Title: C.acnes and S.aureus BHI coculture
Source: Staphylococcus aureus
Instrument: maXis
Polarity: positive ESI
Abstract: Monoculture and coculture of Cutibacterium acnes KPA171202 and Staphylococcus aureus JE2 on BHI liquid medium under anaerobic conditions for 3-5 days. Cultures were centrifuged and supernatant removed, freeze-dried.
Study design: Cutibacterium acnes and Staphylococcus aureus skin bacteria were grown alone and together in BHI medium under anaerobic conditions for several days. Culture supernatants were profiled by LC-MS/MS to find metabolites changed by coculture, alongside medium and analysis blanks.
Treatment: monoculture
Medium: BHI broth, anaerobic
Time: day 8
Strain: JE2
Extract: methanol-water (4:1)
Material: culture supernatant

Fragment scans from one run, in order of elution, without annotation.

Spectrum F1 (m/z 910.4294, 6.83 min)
198.1223 (23), 215.1368 (23), 229.1454 (26), 270.1448 (31), 383.2267 (26), 583.3276 (23), 649.3375 (25), 797.3489 (105), 798.3400 (45), 910.4313 (999)

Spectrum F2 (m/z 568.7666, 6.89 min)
169.0969 (245), 186.1233 (999), 201.1241 (284), 214.1174 (150), 284.1251 (652), 285.1306 (149), 312.1552 (299), 369.2113 (215), 397.2049 (408), 496.2741 (190)

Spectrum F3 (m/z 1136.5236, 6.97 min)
284.1230 (331), 397.2099 (460), 496.2741 (278), 610.3204 (336), 709.3885 (284), 825.4335 (499), 923.4097 (999), 924.4159 (340), 1038.5457 (259), 1136.5237 (906)

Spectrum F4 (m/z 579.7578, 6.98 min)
127.0887 (121), 141.1037 (159), 169.0937 (245), 186.1230 (999), 201.1226 (214), 214.1183 (293), 236.0984 (124), 279.1295 (152), 284.1190 (167), 300.1546 (113)

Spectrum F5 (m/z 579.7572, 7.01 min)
141.0985 (139), 186.1233 (999), 187.1226 (133), 208.1025 (84), 214.1215 (254), 244.1263 (121), 284.1242 (111), 369.2050 (82), 397.2115 (75), 549.1942 (75)

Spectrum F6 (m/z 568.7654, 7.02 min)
169.0956 (159), 186.1229 (999), 201.1228 (360), 214.1186 (206), 284.1241 (695), 285.1266 (144), 312.1557 (286), 369.2124 (191), 397.2064 (361), 496.2774 (126)

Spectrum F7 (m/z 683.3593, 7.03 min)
213.0853 (111), 230.1133 (999), 231.1186 (108), 327.1930 (72), 355.1871 (95), 622.0360 (46)

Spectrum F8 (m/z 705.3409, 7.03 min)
229.1544 (192), 230.1106 (130), 375.2365 (213), 464.2487 (310), 591.2992 (194), 592.3010 (165), 616.3281 (260), 688.3176 (365), 689.3239 (252), 705.3443 (999)

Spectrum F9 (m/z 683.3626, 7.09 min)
148.0590 (77), 185.0947 (100), 197.1277 (96), 214.1093 (81), 229.1552 (126), 230.1138 (999), 231.1163 (102), 244.1292 (107), 279.1292 (88), 622.0261 (136)

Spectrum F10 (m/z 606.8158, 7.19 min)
136.0761 (439), 184.1514 (160), 217.1367 (135), 229.1113 (104), 229.1573 (115), 230.1138 (999), 231.1102 (120), 336.1884 (156), 337.2218 (147), 402.1751 (106)

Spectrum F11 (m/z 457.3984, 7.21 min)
102.0923 (141), 116.0693 (324), 158.0796 (317), 334.3144 (114), 354.3383 (135), 380.3156 (539), 381.3246 (147), 398.3304 (370), 399.3232 (309), 457.4024 (999)

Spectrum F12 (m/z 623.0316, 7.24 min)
331.9533 (143), 393.9703 (214), 413.9773 (144), 415.9721 (132), 455.9884 (169), 475.9942 (230), 477.9899 (388), 540.0058 (993), 558.0172 (306), 623.0323 (999)

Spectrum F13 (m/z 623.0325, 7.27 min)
331.9519 (137), 393.9690 (243), 413.9778 (164), 415.9716 (129), 455.9880 (200), 475.9940 (275), 477.9888 (433), 540.0056 (999), 558.0170 (333), 623.0323 (992)

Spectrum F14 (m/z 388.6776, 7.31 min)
136.0744 (562), 159.0743 (190), 185.0938 (170), 197.1282 (785), 203.1005 (999), 204.1051 (142), 221.0911 (109), 225.1231 (143), 340.1530 (126), 383.1939 (146)

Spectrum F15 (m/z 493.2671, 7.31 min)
194.1174 (734), 195.1189 (82), 217.1189 (64), 219.1312 (60), 221.0888 (60), 223.1430 (999), 224.1463 (130), 269.1497 (274), 279.1295 (262), 280.1331 (61)

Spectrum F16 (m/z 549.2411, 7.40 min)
198.0884 (139), 225.0852 (142), 229.1541 (999), 240.0982 (128), 241.0844 (128), 244.0935 (152), 244.1271 (106), 258.1019 (149), 449.1348 (103), 484.1790 (108)

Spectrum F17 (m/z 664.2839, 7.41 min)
135.0788 (159), 136.0751 (574), 137.0812 (108), 185.0879 (99), 201.1234 (72), 203.1009 (999), 204.1060 (175), 209.1143 (75), 622.0348 (99), 664.2830 (83)

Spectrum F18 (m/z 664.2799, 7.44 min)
136.0746 (694), 199.1056 (76), 203.1012 (999), 204.1029 (132), 211.1450 (80), 223.1631 (79), 230.1200 (143), 308.1209 (70), 333.2107 (83), 622.0291 (177)

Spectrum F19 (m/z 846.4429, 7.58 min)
119.0849 (718), 120.0860 (41), 129.0518 (45), 135.0795 (199), 147.0680 (52), 281.1377 (224), 415.2106 (461), 416.2129 (157), 437.1919 (999), 438.1966 (79)

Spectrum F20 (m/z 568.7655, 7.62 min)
141.0990 (127), 155.0806 (129), 186.1231 (999), 201.1232 (479), 214.1186 (229), 284.1221 (641), 312.1584 (363), 369.2128 (143), 397.2080 (265), 398.2110 (190)

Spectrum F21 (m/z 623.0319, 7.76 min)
331.9542 (120), 393.9708 (242), 413.9772 (151), 415.9728 (160), 455.9883 (173), 475.9932 (226), 477.9888 (394), 540.0053 (999), 558.0167 (313), 623.0306 (954)

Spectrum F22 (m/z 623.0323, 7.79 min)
393.9697 (222), 413.9762 (141), 415.9728 (152), 455.9889 (197), 475.9928 (209), 477.9893 (372), 540.0055 (999), 541.0080 (125), 558.0159 (345), 623.0314 (817)

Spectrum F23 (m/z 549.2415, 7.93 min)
101.0689 (194), 213.0856 (225), 229.1536 (999), 241.0787 (283), 244.0959 (166), 258.1087 (168), 337.1033 (134), 355.1251 (144), 369.1371 (200), 373.1357 (134)

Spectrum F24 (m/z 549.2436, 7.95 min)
120.0808 (171), 201.1195 (109), 223.0678 (162), 229.1543 (999), 230.1562 (198), 241.0796 (243), 244.0928 (274), 355.1248 (219), 369.1449 (132), 484.1640 (143)

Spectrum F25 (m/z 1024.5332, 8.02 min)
245.1136 (603), 295.1651 (999), 314.1842 (348), 392.2181 (587), 511.2953 (395), 539.2856 (914), 540.2900 (366), 583.3214 (608), 652.3758 (669), 1022.4714 (397)

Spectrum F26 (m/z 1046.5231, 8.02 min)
342.1345 (56), 344.1832 (56), 369.1873 (62), 466.7643 (65), 508.2327 (56), 633.3586 (56), 656.2081 (57), 779.3519 (66), 917.4733 (60), 1046.5151 (999)

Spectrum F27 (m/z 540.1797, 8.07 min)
244.1277 (110), 265.1150 (132), 282.0957 (182), 283.1247 (195), 340.3225 (171), 365.1302 (227), 393.1257 (154), 411.1355 (747), 412.1553 (300), 540.1816 (999)

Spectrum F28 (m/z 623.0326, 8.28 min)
331.9544 (120), 393.9704 (242), 413.9773 (149), 415.9730 (141), 455.9861 (204), 475.9941 (239), 477.9890 (385), 540.0064 (999), 558.0167 (327), 623.0316 (893)

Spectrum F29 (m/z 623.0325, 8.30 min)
331.9535 (117), 393.9699 (218), 413.9774 (145), 415.9717 (157), 455.9876 (187), 475.9934 (230), 477.9887 (393), 540.0059 (999), 558.0165 (326), 623.0324 (907)

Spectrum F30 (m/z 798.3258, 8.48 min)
229.1634 (73), 244.1291 (57), 459.1836 (318), 460.1914 (122), 528.2009 (82), 557.1990 (57), 574.2055 (154), 711.2888 (71), 712.3323 (76), 798.3312 (999)

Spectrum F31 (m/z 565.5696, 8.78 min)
120.0777 (104), 159.0848 (92), 281.2957 (113), 282.2779 (803), 283.2856 (134), 299.3002 (279), 309.3285 (81), 310.3112 (999), 311.3113 (208), 327.3407 (143)

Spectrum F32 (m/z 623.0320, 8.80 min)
331.9540 (132), 393.9713 (184), 413.9764 (140), 415.9729 (149), 455.9870 (187), 475.9940 (243), 477.9901 (379), 540.0062 (999), 558.0166 (347), 623.0322 (968)

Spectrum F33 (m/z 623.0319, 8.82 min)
331.9536 (131), 393.9697 (226), 413.9766 (152), 415.9711 (148), 455.9869 (206), 475.9924 (184), 477.9893 (399), 540.0056 (999), 558.0159 (344), 623.0318 (881)

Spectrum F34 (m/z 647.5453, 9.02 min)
122.0006 (241), 133.0841 (417), 142.9816 (239), 158.9756 (318), 174.9748 (999), 177.1142 (307), 395.2602 (587), 588.2418 (255), 645.3300 (294), 645.5308 (252)

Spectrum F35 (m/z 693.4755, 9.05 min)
159.0453 (47), 266.9479 (62), 272.1320 (47), 272.1645 (46), 453.2175 (48), 479.2275 (50), 549.4824 (58), 550.4944 (134), 691.4308 (59), 693.4767 (999)

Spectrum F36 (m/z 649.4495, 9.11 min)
142.9816 (61), 158.9773 (111), 174.9720 (113), 244.1263 (54), 296.9456 (34), 336.2126 (39), 395.2636 (126), 396.2680 (47), 647.5344 (42), 649.4464 (999)

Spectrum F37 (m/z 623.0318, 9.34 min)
393.9701 (200), 413.9770 (147), 415.9718 (133), 455.9877 (209), 475.9917 (215), 477.9893 (358), 540.0056 (978), 541.0085 (117), 558.0171 (343), 623.0324 (999)

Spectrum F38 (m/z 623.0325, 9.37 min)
393.9703 (223), 413.9764 (142), 415.9728 (151), 455.9880 (209), 475.9936 (236), 477.9892 (407), 540.0059 (999), 541.0090 (127), 558.0175 (378), 623.0318 (961)

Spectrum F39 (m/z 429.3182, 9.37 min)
95.0819 (66), 120.0528 (37), 137.0691 (97), 155.0131 (55), 171.0128 (209), 172.0149 (43), 182.1264 (106), 319.3019 (58), 387.2003 (82), 429.3172 (999)

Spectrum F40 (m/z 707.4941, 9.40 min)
96.0937 (27), 112.0493 (25), 155.0824 (31), 195.0737 (27), 419.1721 (28), 563.4910 (52), 564.5156 (27), 704.4645 (31), 705.3770 (48), 707.4922 (999)

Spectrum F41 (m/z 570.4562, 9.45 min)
133.0862 (999), 177.1138 (394), 221.1407 (98), 283.2844 (118), 300.1181 (87), 309.1900 (82), 311.3118 (82), 327.2012 (114), 371.2299 (698), 372.2240 (115)

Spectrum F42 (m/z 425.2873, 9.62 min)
163.1159 (49), 171.0175 (121), 202.0978 (46), 224.1361 (42), 237.0778 (40), 267.1904 (37), 270.2368 (42), 308.2235 (37), 324.3253 (163), 425.2849 (999)

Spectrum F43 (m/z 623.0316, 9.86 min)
331.9532 (115), 393.9709 (243), 413.9759 (152), 415.9721 (139), 455.9874 (229), 475.9944 (204), 477.9894 (367), 540.0069 (971), 558.0173 (352), 623.0328 (999)

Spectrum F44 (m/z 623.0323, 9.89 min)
331.9545 (125), 393.9700 (213), 413.9771 (150), 415.9724 (135), 455.9874 (199), 475.9929 (206), 477.9889 (400), 540.0060 (986), 558.0167 (293), 623.0325 (999)

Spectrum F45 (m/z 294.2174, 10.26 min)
125.0650 (106), 137.0727 (301), 162.0945 (76), 201.1103 (83), 221.1660 (493), 247.1438 (122), 248.1521 (87), 249.1598 (999), 250.1659 (92), 294.2194 (506)

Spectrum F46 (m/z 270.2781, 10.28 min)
98.0586 (117), 140.1055 (124), 168.1012 (336), 189.1134 (110), 207.1477 (273), 224.1295 (126), 225.1189 (111), 225.1592 (999), 226.1434 (214), 270.2779 (436)

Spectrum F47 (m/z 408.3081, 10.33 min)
150.0865 (188), 178.1184 (255), 192.1330 (138), 206.1497 (341), 221.1739 (182), 248.1616 (177), 250.1775 (999), 251.1771 (146), 266.1735 (309), 362.1547 (127)

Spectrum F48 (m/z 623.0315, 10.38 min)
393.9703 (226), 413.9768 (149), 415.9735 (151), 455.9874 (217), 475.9943 (249), 477.9897 (417), 540.0067 (999), 541.0089 (131), 558.0155 (346), 623.0323 (948)

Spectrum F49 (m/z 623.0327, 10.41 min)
331.9530 (142), 393.9707 (221), 413.9768 (161), 415.9728 (147), 455.9884 (195), 475.9941 (237), 477.9904 (354), 540.0073 (999), 558.0168 (331), 623.0334 (904)

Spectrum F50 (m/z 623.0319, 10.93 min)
331.9524 (153), 393.9699 (213), 413.9758 (133), 455.9887 (204), 475.9961 (259), 477.9899 (360), 540.0070 (999), 541.0087 (152), 558.0172 (320), 623.0324 (999)

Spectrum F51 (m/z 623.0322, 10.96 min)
331.9528 (116), 393.9716 (202), 413.9799 (184), 415.9746 (134), 455.9884 (241), 475.9909 (249), 477.9886 (335), 540.0058 (999), 558.0169 (354), 623.0333 (939)

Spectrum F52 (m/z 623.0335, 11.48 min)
331.9534 (187), 393.9694 (242), 413.9768 (261), 455.9856 (214), 475.9972 (155), 477.9893 (408), 540.0064 (999), 541.0131 (199), 558.0153 (442), 623.0342 (866)

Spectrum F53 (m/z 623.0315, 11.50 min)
289.9419 (160), 393.9658 (218), 415.9756 (151), 455.9887 (266), 475.9921 (275), 477.9898 (436), 540.0076 (874), 541.0060 (218), 558.0168 (318), 623.0316 (999)

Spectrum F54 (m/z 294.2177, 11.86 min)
125.0708 (189), 137.0723 (141), 164.1040 (92), 219.1509 (108), 221.1651 (443), 247.1441 (204), 248.1499 (122), 249.1579 (999), 250.1630 (132), 294.2200 (176)

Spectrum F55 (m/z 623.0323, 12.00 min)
125.9876 (119), 247.9288 (119), 287.9452 (128), 455.9882 (217), 475.9951 (350), 477.9884 (459), 540.0095 (999), 540.9982 (123), 558.0141 (331), 623.0342 (894)

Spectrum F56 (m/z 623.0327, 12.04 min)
393.9723 (279), 413.9736 (191), 415.9694 (138), 455.9816 (167), 457.9879 (131), 475.9947 (229), 477.9896 (313), 540.0052 (999), 558.0159 (368), 623.0321 (686)

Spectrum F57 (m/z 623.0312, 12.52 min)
351.9633 (129), 393.9674 (414), 415.9804 (145), 455.9884 (148), 457.9902 (111), 475.9886 (226), 477.9854 (417), 539.9985 (819), 558.0095 (190), 623.0358 (999)

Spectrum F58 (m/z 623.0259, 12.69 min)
248.9782 (311), 393.9682 (443), 415.9752 (265), 455.9812 (239), 456.0095 (217), 477.9876 (373), 478.9787 (188), 540.0096 (999), 541.0060 (191), 558.0178 (267)

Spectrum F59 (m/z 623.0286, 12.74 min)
331.9514 (250), 393.9718 (439), 415.9748 (328), 455.9927 (261), 475.9818 (295), 477.9833 (369), 540.0075 (999), 557.9983 (354), 558.0276 (326), 623.0317 (955)

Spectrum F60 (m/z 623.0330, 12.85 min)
162.0509 (134), 274.9343 (179), 393.9655 (183), 415.9813 (201), 455.9918 (249), 457.9864 (223), 477.9869 (509), 493.9939 (142), 540.0075 (999), 623.0387 (750)

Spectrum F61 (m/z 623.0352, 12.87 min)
393.9750 (275), 413.9677 (180), 415.9743 (324), 455.9890 (229), 477.9910 (364), 540.0047 (843), 541.0157 (194), 558.0203 (356), 620.3768 (172), 623.0362 (999)

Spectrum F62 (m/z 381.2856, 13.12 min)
112.0752 (175), 180.1008 (232), 206.1177 (187), 221.0929 (187), 234.1120 (600), 279.1681 (330), 291.1702 (968), 292.1746 (205), 336.2288 (857), 381.2833 (999)

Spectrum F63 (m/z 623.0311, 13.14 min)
393.9706 (203), 413.9765 (134), 415.9717 (129), 455.9872 (193), 475.9933 (235), 477.9871 (391), 540.0058 (967), 541.0085 (101), 558.0152 (307), 623.0319 (999)

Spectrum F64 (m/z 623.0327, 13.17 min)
331.9540 (128), 393.9704 (220), 415.9732 (136), 455.9891 (173), 475.9934 (210), 477.9891 (375), 540.0054 (999), 541.0084 (129), 558.0169 (291), 623.0321 (922)

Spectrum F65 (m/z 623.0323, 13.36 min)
331.9539 (129), 393.9700 (217), 413.9763 (146), 415.9726 (145), 455.9864 (201), 475.9936 (226), 477.9891 (386), 540.0051 (958), 558.0157 (334), 623.0313 (999)

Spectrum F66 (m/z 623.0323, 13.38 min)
393.9699 (197), 413.9762 (147), 415.9727 (144), 455.9875 (181), 475.9935 (204), 477.9891 (363), 540.0057 (945), 541.0085 (128), 558.0171 (348), 623.0320 (999)

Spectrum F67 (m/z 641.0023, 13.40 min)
129.1031 (246), 243.1369 (202), 425.9283 (211), 482.4099 (199), 500.7526 (209), 538.5034 (202), 602.0184 (999), 603.0327 (310), 622.0380 (474), 641.0043 (206)

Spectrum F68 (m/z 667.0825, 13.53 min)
185.1255 (59), 191.1131 (58), 206.9997 (55), 369.1837 (63), 388.4359 (75), 503.3034 (62), 540.0026 (117), 558.0075 (56), 622.0295 (999), 623.0423 (108)

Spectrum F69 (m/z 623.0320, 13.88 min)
331.9525 (119), 393.9708 (244), 413.9772 (163), 415.9727 (155), 455.9870 (215), 475.9938 (264), 477.9895 (409), 540.0059 (999), 558.0162 (334), 623.0316 (966)

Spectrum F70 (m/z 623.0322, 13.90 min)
331.9538 (114), 393.9704 (242), 413.9760 (148), 415.9728 (120), 455.9874 (196), 475.9940 (228), 477.9889 (400), 540.0062 (999), 558.0172 (329), 623.0325 (986)

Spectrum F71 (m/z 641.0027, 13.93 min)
152.0587 (152), 291.0255 (144), 413.8668 (138), 426.0723 (191), 455.9847 (167), 543.0026 (148), 602.0160 (999), 602.2012 (150), 603.0264 (136), 622.0428 (220)
